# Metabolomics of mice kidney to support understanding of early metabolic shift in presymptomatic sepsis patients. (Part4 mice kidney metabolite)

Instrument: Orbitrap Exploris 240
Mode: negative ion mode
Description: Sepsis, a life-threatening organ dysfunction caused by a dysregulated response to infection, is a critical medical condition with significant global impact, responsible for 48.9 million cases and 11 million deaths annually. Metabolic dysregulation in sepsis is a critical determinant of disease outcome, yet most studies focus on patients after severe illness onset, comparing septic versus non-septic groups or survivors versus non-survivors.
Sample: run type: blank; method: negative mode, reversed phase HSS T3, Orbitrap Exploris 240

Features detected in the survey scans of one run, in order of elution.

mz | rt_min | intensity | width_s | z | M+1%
227.901 | 8.47 | 4.1e4 | 20 | - | -
365.884 | 8.47 | 4.1e4 | 18 | - | -
143.914 | 8.47 | 3.9e4 | 64 | - | -
186.853 | 8.47 | 3.7e4 | 30 | - | -
355.849 | 8.47 | 3.6e4 | 25 | - | -
135.895 | 8.47 | 3.6e4 | 8 | - | -
617.767 | 8.47 | 3.3e4 | 12 | - | -
497.168 | 8.47 | 2.5e4 | 9 | - | -
482.790 | 8.48 | 1.1e5 | 90 | - | -
484.789 | 8.48 | 8.6e4 | 67 | - | -
205.883 | 8.48 | 5.7e4 | 54 | - | -
271.874 | 8.48 | 4.3e4 | 54 | - | -
519.778 | 8.48 | 3.9e4 | 20 | - | -
136.906 | 8.48 | 2.7e4 | 35 | - | -
372.901 | 8.48 | 2.6e4 | 5 | - | -
306.859 | 8.48 | 2.5e4 | 7 | - | -
792.690 | 8.49 | 8.0e4 | 75 | - | -
245.887 | 8.49 | 6.5e4 | 21 | - | -
136.902 | 8.49 | 6.4e4 | 54 | - | -
271.893 | 8.49 | 5.7e4 | 18 | - | -
325.906 | 8.49 | 4.1e4 | 70 | - | -
199.887 | 8.49 | 4.0e4 | 27 | - | -
114.949 | 8.49 | 3.8e4 | 24 | - | -
136.984 | 8.49 | 3.3e4 | 21 | - | -
261.881 | 8.49 | 3.2e4 | 3 | - | -
328.891 | 8.49 | 2.8e4 | 16 | - | -
401.123 | 8.50 | 1.1e5 | 3 | - | -
123.878 | 8.50 | 9.9e4 | 56 | - | -
233.861 | 8.50 | 8.2e4 | 64 | - | -
380.922 | 8.50 | 3.9e4 | 36 | - | -
143.932 | 8.50 | 3.9e4 | 61 | - | -
525.772 | 8.50 | 3.8e4 | 9 | - | -
214.926 | 8.50 | 3.1e4 | 5 | - | -
206.966 | 8.50 | 3.0e4 | 8 | - | -
231.871 | 8.51 | 3.6e4 | 38 | - | -
204.974 | 8.51 | 3.1e4 | 9 | - | -
611.717 | 8.51 | 2.9e4 | 18 | - | -
130.940 | 8.51 | 2.5e4 | 16 | - | -
180.906 | 8.52 | 9.1e4 | 53 | - | -
146.931 | 8.52 | 7.2e4 | 25 | - | -
